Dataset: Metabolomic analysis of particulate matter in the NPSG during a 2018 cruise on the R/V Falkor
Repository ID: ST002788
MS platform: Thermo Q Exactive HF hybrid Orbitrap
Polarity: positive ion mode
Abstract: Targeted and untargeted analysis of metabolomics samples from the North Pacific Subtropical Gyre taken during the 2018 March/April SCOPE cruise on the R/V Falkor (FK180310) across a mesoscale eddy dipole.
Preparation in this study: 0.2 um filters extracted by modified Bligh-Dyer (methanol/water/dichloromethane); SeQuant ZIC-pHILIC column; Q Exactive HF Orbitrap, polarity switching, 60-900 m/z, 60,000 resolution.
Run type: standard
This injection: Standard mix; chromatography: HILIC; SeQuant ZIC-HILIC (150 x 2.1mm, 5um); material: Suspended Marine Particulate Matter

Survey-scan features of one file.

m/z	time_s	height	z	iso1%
271.154	936	3.9e4	-	-
244.191	936	3.9e4	-	-
228.232	936	3.8e4	-	-
117.103	936	3.7e4	-	-
138.103	936	3.6e4	-	-
177.128	936	3.5e4	-	-
170.089	936	3.4e4	-	-
86.072	936	3.4e4	-	-
114.055	936	3.4e4	-	-
154.948	936	3.3e4	-	-
139.098	936	3.3e4	-	-
237.149	936	3.2e4	-	-
241.107	936	3.2e4	-	-
143.107	936	3.0e4	-	-
290.196	936	3.0e4	-	-
161.096	937	4.8e4	-	-
156.102	937	4.3e4	-	-
284.295	937	3.3e4	-	-
172.133	938	3.9e4	-	-
222.057	939	5.0e4	-	-
277.199	939	3.8e4	-	-
174.113	939	3.8e4	-	-
227.024	939	3.7e4	-	-
244.155	940	3.9e4	-	-
272.009	940	3.6e4	-	-
350.217	940	3.3e4	-	-
100.040	940	3.5e4	-	-
99.532	941	5.3e4	-	-
151.075	941	3.8e4	-	-
102.029	941	3.3e4	-	-
228.123	941	3.0e4	-	-
229.016	942	4.4e4	-	-
97.001	942	4.0e4	-	-
145.935	943	3.7e4	-	-
648.886	943	3.6e4	-	-
626.910	943	3.4e4	-	-
544.939	946	4.6e4	-	-
156.102	946	4.0e4	-	-
264.144	947	4.5e4	-	-
211.097	947	3.9e4	-	-
